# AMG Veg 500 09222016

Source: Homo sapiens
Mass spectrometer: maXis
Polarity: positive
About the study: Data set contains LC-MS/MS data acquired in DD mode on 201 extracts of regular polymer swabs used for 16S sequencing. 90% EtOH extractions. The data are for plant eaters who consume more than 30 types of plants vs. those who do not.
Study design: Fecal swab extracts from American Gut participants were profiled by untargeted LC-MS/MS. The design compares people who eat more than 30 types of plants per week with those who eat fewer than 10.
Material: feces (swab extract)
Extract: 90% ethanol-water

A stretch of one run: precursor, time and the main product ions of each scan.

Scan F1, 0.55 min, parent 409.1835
Mass: 83.0581, 89.0598, 121.0605, 134.0605, 170.0796, 180.0719, 193.0345, 229.0661, 243.0996, 257.0823, 345.1853, 346.1596, 349.1759, 350.1872, 386.9104, 391.1963, 407.1874, 409.1833
Relative: 7, 12, 6, 6, 7, 6, 7, 7, 7, 7, 6, 7, 22, 10, 7, 6, 187, 1000

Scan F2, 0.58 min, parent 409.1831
Mass: 124.1394, 163.0643, 163.0976, 165.0770, 169.0411, 250.0436, 291.1160, 295.1237, 322.9305, 339.2212, 341.2437, 360.2488, 389.2119, 405.2310, 406.8664, 407.0864, 407.1864, 409.1837
Relative: 7, 7, 6, 7, 6, 7, 8, 9, 6, 11, 6, 6, 7, 6, 9, 8, 194, 1000

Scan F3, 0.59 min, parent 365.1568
Mass: 95.0834, 99.0442, 102.0648, 120.1330, 141.0706, 172.0566, 203.0537, 205.1205, 209.1597, 221.0862, 254.0160, 276.1478, 277.1016, 305.1529, 306.1688, 321.1122, 363.1624, 365.1566
Relative: 10, 12, 17, 15, 15, 15, 11, 12, 14, 13, 12, 11, 19, 19, 21, 14, 306, 1000

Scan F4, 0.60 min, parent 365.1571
Mass: 82.0616, 86.0574, 95.0497, 98.0597, 99.0767, 132.0386, 132.0535, 149.0262, 167.1291, 214.0976, 259.0280, 305.1518, 337.1990, 339.2238, 348.1707, 349.0734, 363.1631, 365.1570
Relative: 14, 15, 12, 12, 18, 12, 15, 13, 13, 12, 13, 20, 21, 12, 12, 17, 323, 1000

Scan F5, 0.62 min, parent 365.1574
Mass: 84.0199, 124.0814, 198.9947, 219.0974, 229.1065, 230.2802, 269.0942, 279.0747, 291.1388, 328.1512, 337.2126, 339.1306, 339.2167, 341.0776, 347.1725, 357.1673, 363.1632, 365.1572
Relative: 6, 10, 7, 9, 6, 7, 7, 9, 8, 8, 12, 6, 11, 7, 9, 6, 231, 1000

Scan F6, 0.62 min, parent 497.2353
Mass: 103.0362, 111.0834, 156.1669, 175.0083, 200.0206, 280.9815, 295.1884, 335.1730, 360.8890, 366.4461, 383.1115, 409.1931, 421.0921, 437.2379, 438.2379, 453.1980, 495.2404, 497.2362
Relative: 7, 7, 11, 8, 9, 8, 8, 12, 7, 8, 9, 7, 11, 13, 10, 9, 107, 1000

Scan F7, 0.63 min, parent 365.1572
Mass: 98.0562, 129.1073, 224.0541, 230.1649, 247.1081, 270.9405, 303.0401, 305.1539, 321.1323, 340.2350, 342.0390, 347.1772, 348.1190, 348.1723, 350.7425, 363.1002, 363.1630, 365.1571
Relative: 8, 8, 8, 8, 9, 8, 14, 8, 13, 8, 11, 10, 8, 8, 14, 9, 368, 1000

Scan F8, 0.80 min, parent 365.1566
Mass: 115.0352, 131.0021, 140.0680, 159.0915, 164.9801, 177.0621, 187.1138, 204.1518, 220.0033, 221.9163, 233.1509, 235.1783, 252.0976, 305.1483, 323.0742, 339.2245, 363.1602, 365.1564
Relative: 42, 48, 42, 37, 43, 42, 38, 40, 56, 37, 41, 44, 37, 63, 47, 106, 696, 1000

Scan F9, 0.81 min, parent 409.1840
Mass: 115.0398, 128.1074, 145.1100, 166.0863, 167.1452, 177.0053, 213.0920, 214.0859, 261.9857, 303.1119, 312.0619, 339.2216, 349.1526, 349.1844, 360.2643, 369.0593, 407.1899, 409.1819
Relative: 46, 60, 54, 37, 37, 34, 36, 47, 36, 45, 39, 160, 36, 110, 44, 47, 817, 1000

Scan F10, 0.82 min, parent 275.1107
Mass: 131.9886, 132.1060, 145.0202, 152.1096, 187.0044, 200.0077, 211.9259, 217.1050, 227.9905, 229.9972, 230.1325, 230.1682, 234.9503, 248.1509, 255.9688, 258.1367, 266.1366, 275.1099
Relative: 52, 49, 64, 78, 73, 50, 50, 64, 47, 43, 64, 57, 69, 52, 57, 52, 73, 1000

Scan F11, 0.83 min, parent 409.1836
Mass: 86.0992, 121.0654, 143.0309, 169.0607, 233.0888, 254.9045, 303.1053, 335.1114, 339.2231, 341.2414, 357.2275, 361.2003, 378.1215, 383.1507, 387.3061, 407.1317, 407.1861, 409.1835
Relative: 52, 45, 41, 44, 45, 45, 47, 43, 78, 67, 67, 53, 48, 45, 49, 60, 747, 1000

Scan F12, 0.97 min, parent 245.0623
Mass: 86.0942, 87.0444, 90.9465, 97.9656, 101.0548, 109.0981, 114.0919, 168.9202, 184.1806, 187.0255, 191.1761, 201.1432, 206.1731, 207.9846, 226.1836, 228.0838, 245.0647
Relative: 192, 187, 138, 192, 143, 197, 167, 118, 182, 167, 148, 236, 54, 197, 778, 128, 1000

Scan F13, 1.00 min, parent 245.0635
Mass: 115.0754, 140.0637, 146.9946, 159.0020, 182.0637, 196.9200, 221.0798, 225.1268, 226.1808, 227.0948, 229.9119, 243.1973, 245.0635
Relative: 147, 128, 102, 115, 109, 112, 156, 153, 89, 64, 61, 156, 1000

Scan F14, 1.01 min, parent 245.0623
Mass: 74.9746, 114.0925, 135.0311, 181.0256, 187.1158, 192.9142, 205.0376, 220.9668, 220.9893, 221.0639, 225.8863, 226.1798, 234.9543, 245.0631
Relative: 35, 77, 57, 40, 42, 77, 44, 90, 60, 59, 46, 49, 46, 1000

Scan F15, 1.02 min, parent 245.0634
Mass: 97.9896, 114.0381, 152.0713, 171.9377, 173.9957, 184.1811, 198.1337, 207.1533, 217.0687, 218.1354, 221.0672, 226.1835, 226.2278, 227.1077, 227.1648, 236.1314, 243.2524, 245.0631
Relative: 104, 97, 65, 69, 106, 76, 104, 129, 104, 65, 76, 187, 81, 62, 62, 97, 62, 1000

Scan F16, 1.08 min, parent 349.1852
Mass: 121.1013, 122.9710, 145.0457, 173.0089, 183.1268, 187.1212, 188.1061, 189.1272, 210.1137, 221.1271, 234.0810, 258.0627, 267.1247, 289.2167, 315.1541, 337.2073, 347.1734, 349.1828
Relative: 94, 80, 76, 87, 73, 85, 76, 92, 73, 73, 76, 80, 87, 181, 78, 67, 73, 1000

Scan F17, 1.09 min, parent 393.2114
Mass: 111.0757, 149.0225, 165.0566, 167.0336, 181.0399, 232.0936, 232.1199, 243.1086, 258.1317, 273.0744, 309.1815, 327.1566, 338.2049, 354.7034, 355.1786, 365.1973, 390.8440, 393.2091
Relative: 54, 149, 46, 69, 46, 63, 44, 44, 46, 63, 99, 60, 45, 49, 45, 44, 69, 1000

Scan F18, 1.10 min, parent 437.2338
Mass: 116.9751, 136.0702, 145.0329, 166.1297, 211.0431, 229.1692, 243.0111, 248.9984, 305.0740, 321.1221, 331.1591, 337.8651, 339.2246, 356.3836, 359.2491, 379.2448, 397.1482, 437.2367
Relative: 101, 72, 94, 72, 79, 101, 63, 101, 96, 83, 66, 66, 94, 63, 66, 70, 81, 1000

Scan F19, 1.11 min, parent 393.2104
Mass: 99.0768, 149.0206, 167.0253, 181.0722, 193.9563, 228.0469, 229.1509, 261.1606, 273.1956, 273.9251, 295.1253, 299.0823, 329.1799, 348.1814, 358.1296, 365.1972, 371.1186, 393.2086
Relative: 53, 131, 99, 52, 50, 70, 49, 47, 63, 50, 53, 64, 50, 78, 53, 49, 68, 1000

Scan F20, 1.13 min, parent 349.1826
Mass: 86.0926, 119.0840, 133.0995, 137.1353, 181.0267, 204.1161, 205.0415, 210.9151, 218.9544, 262.0967, 272.9794, 288.1256, 297.1501, 306.9904, 310.1551, 346.8748, 347.1899, 349.1866
Relative: 92, 63, 61, 77, 64, 68, 92, 74, 68, 55, 59, 61, 61, 72, 59, 59, 123, 1000

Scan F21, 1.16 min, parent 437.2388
Mass: 121.0991, 187.0308, 213.0026, 249.1815, 265.0682, 265.1718, 266.9155, 277.1178, 286.9262, 310.1607, 321.1100, 346.0847, 349.0350, 357.2385, 359.2452, 387.2635, 421.2211, 437.2362
Relative: 113, 109, 123, 123, 113, 116, 183, 102, 102, 275, 116, 106, 127, 172, 197, 116, 155, 1000

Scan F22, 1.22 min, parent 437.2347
Mass: 80.9466, 151.1404, 152.0274, 153.0536, 227.0307, 257.0739, 265.1039, 323.1908, 327.1655, 332.0645, 335.1710, 357.1693, 357.2348, 367.4438, 412.9008, 416.9735, 421.8701, 437.2373
Relative: 81, 81, 87, 145, 93, 107, 81, 136, 235, 78, 81, 99, 96, 139, 93, 72, 84, 1000

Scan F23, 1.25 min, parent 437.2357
Mass: 109.0736, 122.9136, 167.0666, 183.0016, 195.1222, 207.1004, 259.0869, 303.1034, 303.1337, 305.0836, 306.8190, 307.1148, 339.2170, 357.9068, 363.4041, 375.2104, 382.1964, 437.2384
Relative: 106, 86, 94, 82, 79, 82, 79, 91, 96, 86, 94, 77, 84, 82, 122, 120, 106, 1000

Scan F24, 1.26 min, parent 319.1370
Mass: 85.0329, 146.0605, 151.0786, 169.9866, 178.0964, 191.0349, 203.1335, 209.0210, 218.9197, 229.0696, 253.1060, 273.1378, 274.1228, 291.0442, 295.9932, 300.0600, 301.0105, 319.1357
Relative: 161, 169, 111, 126, 111, 130, 123, 134, 130, 115, 115, 195, 146, 142, 222, 169, 123, 1000

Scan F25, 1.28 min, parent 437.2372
Mass: 153.0209, 158.0115, 161.0297, 183.0903, 188.9237, 201.0354, 209.1164, 211.0276, 215.0366, 290.9995, 310.0272, 315.1874, 329.1801, 340.2309, 344.1482, 347.1909, 391.7924, 437.2330
Relative: 96, 105, 96, 120, 132, 108, 129, 93, 96, 120, 105, 114, 111, 99, 138, 99, 105, 1000

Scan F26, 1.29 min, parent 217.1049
Mass: 74.9735, 121.1046, 125.9838, 131.9756, 138.9865, 153.0176, 154.8869, 155.0594, 156.0428, 165.0517, 169.0729, 172.0403, 195.0030, 203.0797, 206.0704, 210.9058, 213.0514, 217.1034
Relative: 82, 77, 62, 60, 84, 82, 106, 53, 111, 77, 55, 58, 89, 46, 75, 58, 97, 1000

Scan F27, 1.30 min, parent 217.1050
Mass: 98.9724, 109.0981, 112.9823, 114.0350, 123.1190, 128.9454, 144.0789, 145.0829, 157.0206, 162.1428, 162.2030, 172.0415, 172.1403, 177.0107, 178.1514, 179.1212, 209.0334, 217.1041
Relative: 62, 34, 32, 67, 60, 71, 76, 140, 76, 60, 46, 71, 131, 60, 64, 135, 83, 1000

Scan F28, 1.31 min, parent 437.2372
Mass: 102.0547, 133.0833, 138.9889, 178.1670, 196.1020, 200.8867, 220.9845, 239.1439, 243.0670, 257.2543, 292.9615, 310.1761, 315.0523, 321.2052, 331.2109, 339.0280, 345.1812, 437.2386
Relative: 83, 103, 125, 153, 75, 114, 86, 103, 94, 86, 111, 147, 89, 83, 78, 89, 94, 1000

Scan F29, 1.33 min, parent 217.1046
Mass: 81.0697, 84.9574, 116.9712, 128.9485, 131.9762, 135.0588, 142.0553, 148.0582, 157.0335, 163.1559, 173.0769, 175.1093, 192.0081, 197.0318, 200.0850, 217.1036
Relative: 106, 83, 75, 75, 64, 136, 131, 131, 133, 136, 67, 97, 94, 150, 78, 1000

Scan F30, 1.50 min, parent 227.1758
Mass: 80.0501, 95.0847, 114.0893, 116.9293, 117.9755, 118.9385, 149.0648, 160.9892, 163.9692, 198.1497, 204.9666, 208.0988, 213.1452
Relative: 143, 169, 1000, 91, 91, 52, 136, 84, 133, 130, 94, 133, 101

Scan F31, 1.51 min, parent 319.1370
Mass: 84.0782, 119.0674, 123.1136, 132.1025, 141.0697, 146.0607, 171.1450, 181.0107, 219.0732, 251.8945, 253.1147, 261.1392, 266.0723, 300.0750, 303.1089, 303.1403, 317.1364, 319.1338
Relative: 120, 107, 127, 123, 117, 114, 172, 104, 117, 120, 130, 101, 101, 120, 107, 166, 110, 1000

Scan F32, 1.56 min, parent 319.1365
Mass: 86.0816, 137.0442, 159.0748, 159.0919, 178.0889, 188.0712, 196.0965, 210.0314, 221.0299, 229.0029, 235.1286, 241.0993, 255.2348, 261.1240, 267.9732, 293.0018, 303.1494, 319.1388
Relative: 138, 125, 283, 158, 121, 458, 146, 134, 162, 109, 97, 138, 223, 105, 105, 121, 93, 1000

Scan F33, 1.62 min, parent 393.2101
Mass: 91.0512, 149.0242, 153.0685, 189.1033, 212.1254, 225.0330, 252.0863, 263.1012, 291.9162, 295.0681, 307.1770, 310.1849, 339.2099, 347.1836, 351.2917, 357.2030, 391.3283, 393.2083
Relative: 18, 20, 22, 19, 21, 17, 30, 17, 17, 22, 21, 25, 19, 30, 17, 31, 18, 1000

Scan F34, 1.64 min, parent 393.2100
Mass: 111.0552, 139.0217, 149.0219, 167.0336, 204.0650, 207.0869, 225.0610, 305.1536, 309.1939, 346.1641, 346.2978, 347.1856, 348.2296, 355.1824, 366.2193, 375.2150, 391.1331, 393.2092
Relative: 16, 20, 31, 29, 15, 18, 19, 18, 33, 19, 18, 31, 20, 38, 17, 33, 19, 1000

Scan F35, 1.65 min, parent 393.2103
Mass: 84.0420, 125.1050, 149.0213, 150.0516, 151.0000, 178.0275, 230.1512, 231.1727, 248.1558, 284.0948, 309.1542, 311.1538, 339.0357, 341.2508, 348.1906, 351.0853, 357.2018, 393.2093
Relative: 30, 37, 156, 40, 37, 37, 40, 36, 29, 27, 36, 30, 27, 30, 35, 28, 59, 1000

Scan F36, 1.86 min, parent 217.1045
Mass: 127.1133, 144.0839, 147.9884, 152.1605, 162.9633, 174.1799, 175.0546, 183.0160, 193.0825, 194.9442, 195.1346, 209.0615, 215.0335, 217.1036
Relative: 50, 98, 50, 129, 109, 112, 112, 59, 131, 56, 137, 89, 73, 1000

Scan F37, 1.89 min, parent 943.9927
Mass: 187.1345, 268.0496, 388.8169, 431.9415, 460.9660, 470.8361, 478.9148, 495.7656, 499.7088, 504.9502, 507.8787, 520.7861, 633.6049, 646.4243, 664.5837, 729.7308, 833.1585, 944.0016
Relative: 97, 119, 116, 88, 135, 72, 88, 78, 85, 103, 85, 94, 88, 157, 85, 88, 72, 1000

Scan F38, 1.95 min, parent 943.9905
Mass: 175.0352, 333.1603, 363.1854, 396.8030, 401.1333, 420.2028, 420.8246, 585.6494, 598.3225, 674.7824, 680.7947, 713.9063, 728.7281, 739.9589, 794.9355, 865.1403, 941.0018, 943.9957
Relative: 106, 163, 122, 195, 138, 163, 89, 150, 163, 114, 94, 126, 94, 122, 106, 106, 106, 1000

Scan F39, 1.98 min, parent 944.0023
Mass: 268.9666, 335.9367, 339.1862, 368.9727, 390.9512, 454.1961, 482.8680, 597.0604, 622.9102, 648.7398, 668.6343, 672.9310, 691.0557, 725.0518, 737.6335, 864.2147, 933.9596, 943.9949
Relative: 131, 96, 155, 134, 120, 76, 113, 76, 103, 182, 86, 93, 82, 93, 69, 158, 76, 1000

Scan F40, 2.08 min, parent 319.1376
Mass: 93.0708, 100.0741, 121.0638, 147.9781, 156.0747, 169.0658, 187.0837, 209.0515, 219.0519, 227.2076, 236.9176, 273.0533, 277.0327, 291.0797, 296.9488, 301.1071, 303.1360, 317.1236
Relative: 781, 438, 562, 384, 548, 452, 520, 343, 356, 630, 411, 301, 575, 425, 246, 370, 1000, 918

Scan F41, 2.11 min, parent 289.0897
Mass: 85.0665, 108.0841, 111.1187, 130.0297, 145.0486, 182.0001, 183.0279, 199.1656, 220.0551, 225.0657, 247.0481, 255.2194, 259.1972, 266.0139, 270.2126, 276.0042, 287.1443, 289.0874
Relative: 134, 87, 104, 64, 76, 94, 80, 80, 78, 83, 87, 94, 76, 78, 90, 97, 193, 1000

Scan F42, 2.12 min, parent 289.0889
Mass: 83.0523, 88.9678, 95.0828, 134.9730, 151.0281, 153.0582, 201.0448, 227.2046, 231.0847, 235.2069, 242.1657, 271.1023, 271.1671, 287.1135, 287.1983, 289.0888
Relative: 153, 68, 83, 100, 130, 77, 53, 195, 97, 71, 89, 56, 112, 80, 68, 1000

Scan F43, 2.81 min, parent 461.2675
Mass: 87.0431, 89.0588, 90.0626, 102.0671, 107.0691, 131.0705, 133.0855, 134.0883, 144.0767, 146.0947, 155.0991, 166.0897, 177.1121, 188.1032, 210.1175, 221.1380, 265.1621, 283.1738
Relative: 85, 1000, 55, 71, 47, 82, 942, 77, 207, 51, 65, 188, 386, 122, 46, 102, 45, 64

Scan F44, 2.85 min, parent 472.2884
Mass: 80.0534, 87.0431, 89.0588, 105.0686, 107.0682, 124.0795, 131.0713, 133.0856, 134.0911, 144.0782, 146.0927, 155.1005, 166.0865, 177.1132, 181.0907, 221.1402, 345.1778, 437.2340
Relative: 175, 182, 1000, 37, 70, 138, 99, 880, 76, 46, 69, 197, 38, 247, 37, 62, 39, 64

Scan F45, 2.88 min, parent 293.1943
Mass: 83.0844, 99.0433, 156.1363, 190.1159, 193.0707, 193.1029, 193.1261, 202.1268, 211.1284, 220.1324, 223.1377, 230.1055, 231.1134, 248.1183, 257.1154, 259.1530, 276.1759, 280.1899
Relative: 137, 130, 349, 80, 119, 107, 79, 266, 1000, 932, 90, 580, 80, 606, 278, 80, 197, 132

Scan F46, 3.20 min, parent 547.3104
Mass: 87.0429, 89.0588, 133.0878, 134.0868, 177.1125, 199.1319, 200.1370, 201.1149, 225.1414, 299.1755, 300.1825, 301.1888, 375.1928, 425.2708, 544.2991, 545.1721, 545.2980, 547.3081
Relative: 13, 48, 49, 13, 11, 90, 17, 12, 18, 73, 49, 14, 13, 12, 14, 10, 32, 1000

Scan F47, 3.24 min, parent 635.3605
Mass: 87.0429, 89.0592, 90.0624, 133.0863, 135.0976, 157.0925, 167.1438, 177.1111, 199.1324, 201.1400, 299.1392, 463.2564, 490.3202, 575.1884, 632.2943, 632.3594, 633.3472, 635.3600
Relative: 10, 51, 11, 34, 8, 9, 9, 14, 127, 9, 9, 14, 8, 8, 12, 31, 49, 1000

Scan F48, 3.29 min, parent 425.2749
Mass: 89.0595, 99.0803, 109.0641, 126.0939, 133.0839, 143.1067, 144.0807, 144.1095, 147.1145, 177.1094, 213.1569, 367.1695, 408.2913
Relative: 46, 29, 21, 20, 31, 1000, 36, 112, 29, 22, 20, 56, 20

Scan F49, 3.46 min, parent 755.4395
Mass: 87.0448, 89.0581, 133.0838, 143.1063, 144.1150, 164.1171, 166.0889, 177.1137, 265.1619, 397.1840, 485.3238, 497.2570, 671.4300, 751.3922, 752.3547, 752.4220, 753.4270, 755.4412
Relative: 37, 36, 61, 49, 59, 58, 41, 41, 37, 42, 39, 41, 69, 41, 41, 40, 121, 1000

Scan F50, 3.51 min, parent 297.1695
Mass: 85.0297, 91.0544, 93.0667, 95.0493, 107.0823, 109.0971, 119.0840, 122.1079, 159.1168, 177.1265, 182.1143, 235.1306, 236.1355, 237.1063, 241.0674, 249.2257, 256.1839, 295.1553
Relative: 212, 367, 239, 389, 217, 208, 341, 230, 549, 823, 221, 381, 354, 252, 265, 212, 327, 1000

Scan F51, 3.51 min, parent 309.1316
Mass: 79.0495, 87.0421, 95.0877, 125.0959, 130.0781, 133.9923, 151.0875, 195.1375, 211.9654, 241.0911, 248.1525, 249.1055, 250.0688, 251.1661, 264.2250, 293.2854, 307.1908, 309.1322
Relative: 57, 71, 37, 71, 51, 36, 48, 60, 37, 53, 75, 205, 40, 71, 39, 37, 115, 1000

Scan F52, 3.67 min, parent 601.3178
Mass: 87.0430, 89.0589, 105.0672, 129.0699, 133.0877, 143.1072, 145.1028, 169.1233, 177.1140, 199.1393, 208.1077, 289.1522, 387.2470, 415.2169, 484.7728, 599.2711, 599.6744, 601.3199
Relative: 30, 46, 23, 32, 52, 94, 20, 22, 89, 20, 21, 35, 20, 24, 23, 217, 25, 1000

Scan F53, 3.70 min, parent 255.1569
Mass: 81.0701, 95.0606, 109.1002, 123.1120, 137.0340, 139.1150, 143.0628, 164.1129, 169.1033, 178.9940, 199.1578, 203.9381, 208.2035, 215.0607, 231.1189, 232.1192, 240.0935, 255.1550
Relative: 115, 104, 96, 93, 151, 88, 82, 110, 96, 96, 93, 82, 93, 91, 96, 137, 96, 1000

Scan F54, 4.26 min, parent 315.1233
Mass: 81.0688, 92.0581, 95.0841, 103.9632, 105.0324, 131.0524, 149.0588, 150.0617, 150.1358, 161.0632, 173.1170, 223.0609, 256.2666, 277.2208, 279.2288, 298.2751, 299.2986, 313.1841
Relative: 50, 42, 40, 33, 151, 43, 1000, 57, 46, 84, 31, 33, 34, 57, 31, 31, 34, 77

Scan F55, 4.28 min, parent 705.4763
Mass: 121.1016, 135.1166, 147.1162, 149.1328, 161.1329, 175.1490, 195.1358, 215.1793, 221.1541, 247.1700, 321.2559, 337.2533, 339.2675, 355.2637, 357.2782, 358.2833, 373.2735, 375.2863
Relative: 55, 55, 48, 49, 52, 41, 40, 59, 49, 59, 40, 38, 93, 101, 1000, 273, 59, 43

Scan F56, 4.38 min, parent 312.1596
Mass: 85.0996, 91.0550, 95.0856, 112.0728, 131.0461, 141.0710, 142.0735, 169.0635, 170.0698, 197.0594, 198.0901, 199.0688, 227.0708, 228.0031, 275.2026, 293.2138, 295.2287, 312.1609
Relative: 493, 208, 215, 549, 267, 941, 455, 698, 253, 545, 177, 267, 1000, 253, 271, 993, 476, 524

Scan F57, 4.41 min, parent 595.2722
Mass: 87.0450, 89.0599, 99.0815, 119.0845, 133.0923, 151.1501, 171.1367, 174.1333, 183.1174, 253.2115, 269.2114, 355.1815, 356.1862, 415.2147, 475.2364, 535.2610, 536.2465, 595.2714
Relative: 63, 56, 32, 38, 77, 31, 40, 34, 37, 42, 164, 41, 40, 62, 46, 39, 33, 1000

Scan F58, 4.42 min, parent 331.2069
Mass: 79.0524, 81.0695, 82.0749, 95.0839, 96.0871, 109.0998, 110.1035, 117.0739, 121.1018, 123.1187, 151.1487, 152.1569, 153.0639, 154.0164, 191.1754, 211.1695, 271.1919, 276.0575
Relative: 139, 210, 116, 1000, 73, 282, 75, 57, 62, 87, 487, 70, 59, 57, 91, 220, 138, 112

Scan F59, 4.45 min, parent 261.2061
Mass: 85.0987, 95.0851, 101.0575, 107.0710, 117.0898, 121.1021, 133.0639, 155.1065, 155.1423, 188.1087, 190.1662, 191.1782, 199.1689, 200.1661, 201.1118, 228.1347, 229.1477, 244.1706
Relative: 25, 28, 28, 27, 24, 26, 33, 31, 98, 78, 24, 28, 1000, 34, 43, 24, 325, 289

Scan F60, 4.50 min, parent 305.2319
Mass: 81.0715, 85.0996, 131.0860, 143.0724, 173.0828, 186.0973, 188.1078, 199.1702, 200.1726, 201.1128, 214.1230, 229.1463, 244.1700, 245.1474, 245.1725, 268.2974
Relative: 33, 23, 24, 22, 26, 29, 30, 875, 113, 21, 53, 285, 1000, 21, 60, 23

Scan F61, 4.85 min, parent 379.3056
Mass: 85.0994, 87.0421, 89.0586, 90.0644, 97.1000, 133.0855, 134.0897, 141.1620, 151.0989, 177.1124, 185.1895, 195.1218, 229.2170, 239.1494, 240.1515, 335.2808, 377.2317, 379.3051
Relative: 248, 38, 1000, 32, 45, 735, 55, 95, 39, 125, 75, 87, 91, 250, 53, 38, 45, 125

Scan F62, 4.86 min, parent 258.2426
Mass: 90.0555, 103.0743, 129.0691, 155.0751, 173.1399, 212.2361, 230.1680, 230.2477, 231.2518, 240.2328, 241.2362, 258.2421
Relative: 11, 7, 7, 7, 7, 29, 7, 328, 31, 123, 29, 1000

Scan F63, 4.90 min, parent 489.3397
Mass: 171.1350, 215.1299, 258.9925, 277.0059, 278.0146, 295.0168, 314.2776, 347.2077, 383.1598, 401.1659, 402.1687, 419.1761, 420.1783, 437.1887, 442.1894, 443.2098, 487.2905, 489.3391
Relative: 47, 17, 19, 64, 25, 42, 23, 19, 26, 75, 25, 210, 52, 123, 26, 16, 59, 1000

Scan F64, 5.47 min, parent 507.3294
Mass: 85.1021, 89.0599, 95.0848, 112.0488, 127.0373, 133.0846, 142.0589, 155.0685, 171.0624, 200.1015, 201.1072, 227.2010, 228.2021, 243.1221, 381.1899, 421.2229, 505.3119, 507.3293
Relative: 6, 8, 5, 7, 8, 14, 17, 7, 11, 9, 5, 156, 14, 7, 14, 22, 5, 1000

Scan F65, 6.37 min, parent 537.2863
Mass: 171.1381, 255.2326, 391.1946, 392.1975, 393.2073, 405.2065, 406.2145, 407.2208, 421.2396, 422.2446, 437.2705, 438.2711, 449.2336, 509.2921, 510.2938, 522.2630, 535.3243, 537.2872
Relative: 486, 124, 87, 96, 57, 77, 73, 106, 188, 107, 148, 60, 60, 260, 74, 87, 78, 1000

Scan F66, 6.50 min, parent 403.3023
Mass: 155.0730, 171.1371, 172.1405, 255.2364, 296.2919, 401.3460
Relative: 20, 1000, 62, 49, 20, 22

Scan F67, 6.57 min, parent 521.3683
Mass: 255.2323, 256.2348
Relative: 1000, 122

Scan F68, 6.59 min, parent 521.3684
Mass: 89.0600, 133.0872, 255.2318, 256.2364, 261.2596, 283.2639, 463.3046
Relative: 30, 26, 1000, 154, 24, 78, 29

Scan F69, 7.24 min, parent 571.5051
Mass: 89.0786, 133.1135, 283.3242, 311.3603, 312.3642, 315.2074, 525.4908, 551.5719, 568.4758, 569.5241, 571.5046
Relative: 16, 13, 9, 32, 8, 5, 8, 8, 5, 26, 1000

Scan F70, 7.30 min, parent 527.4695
Mass: 85.1171, 87.0625, 89.0779, 95.1055, 133.1139, 144.1060, 166.1251, 177.1495, 221.1886, 283.3239, 289.3475, 311.3612, 312.3643, 313.3692, 524.4393, 524.9443, 525.4901, 527.4685
Relative: 10, 9, 62, 9, 56, 16, 19, 32, 10, 9, 9, 447, 94, 15, 20, 16, 15, 1000

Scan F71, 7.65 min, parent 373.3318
Mass: 81.0653, 85.0975, 95.0847, 109.1013, 111.1179, 117.0625, 123.1200, 127.1464, 129.0509, 147.0636, 267.2700, 283.2585, 289.9139, 311.2937, 312.2613, 312.2969, 313.2981, 371.3346
Relative: 22, 55, 110, 54, 32, 28, 42, 30, 76, 27, 28, 26, 24, 1000, 27, 301, 36, 38

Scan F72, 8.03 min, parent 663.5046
Mass: 199.1690, 200.1730, 227.2005, 228.2042, 660.4724
Relative: 995, 117, 1000, 140, 34

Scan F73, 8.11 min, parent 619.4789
Mass: 199.1694, 200.1730, 227.2009, 228.2043
Relative: 967, 114, 1000, 138

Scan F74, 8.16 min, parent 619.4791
Mass: 89.0594, 115.1118, 117.0905, 133.0859, 171.1378, 172.1415, 199.1693, 200.1726, 227.2015, 228.2031, 255.2325, 256.2351, 311.2927, 339.3260, 340.3293, 616.4485, 617.4517
Relative: 38, 21, 53, 45, 868, 88, 271, 26, 228, 37, 849, 146, 29, 1000, 184, 106, 32
